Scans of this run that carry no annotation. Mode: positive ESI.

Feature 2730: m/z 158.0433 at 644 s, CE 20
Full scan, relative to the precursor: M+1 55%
70.0647 | 100 / 113.0711 | 50

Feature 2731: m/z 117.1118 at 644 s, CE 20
70.0653 | 100

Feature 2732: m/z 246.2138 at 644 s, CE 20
246.2055 | 100

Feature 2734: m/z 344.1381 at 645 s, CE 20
326.1253 | 100 / 223.0910 | 58

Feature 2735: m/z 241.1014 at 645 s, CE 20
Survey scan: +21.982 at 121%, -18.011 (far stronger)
106.0504 | 100

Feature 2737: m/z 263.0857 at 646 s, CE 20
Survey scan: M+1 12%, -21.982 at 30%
203.0516 | 100 / 101.0085 | 29 / 248.1111 | 20

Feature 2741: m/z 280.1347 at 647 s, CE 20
262.1281 | 100 / 216.1222 | 57 / 72.0810 | 36 / 244.1168 | 32 / 118.0856 | 24 / 84.0809 | 18 / 198.1106 | 17 / 263.1317 | 14 / 130.0856 | 14 / 161.0662 | 12 / 114.0916 | 10 / 97.0288 | 10 / 127.0379 | 9 / 143.0561 | 9 / 87.0320 | 9 / 234.1314 | 8 / 280.1388 | 7 / 102.0935 | 6

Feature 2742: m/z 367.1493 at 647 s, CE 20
309.1313 | 100 / 349.1427 | 93 / 188.0706 | 63

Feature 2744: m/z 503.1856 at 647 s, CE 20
263.0851 | 100 / 203.0511 | 92

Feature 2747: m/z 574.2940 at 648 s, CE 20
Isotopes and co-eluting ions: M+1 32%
574.2966 | 100

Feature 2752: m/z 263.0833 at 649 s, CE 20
203.0526 | 100

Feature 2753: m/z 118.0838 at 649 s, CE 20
118.0859 | 100

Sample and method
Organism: Homo sapiens
Acquired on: Bruker Impact II QqTOF
Study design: Serum metabolomics of adults with NAFLD-related cirrhosis, grouped as compensated or decompensated at baseline. The study asks whether serum metabolic signatures support gut microbial signatures of hepatic decompensation.
Method: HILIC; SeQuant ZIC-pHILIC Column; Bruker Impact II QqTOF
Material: serum
Clinical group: compensated NAFLD-related cirrhosis
Sample: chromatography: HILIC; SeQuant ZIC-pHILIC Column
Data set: Cirrhosis-related metabolomics study
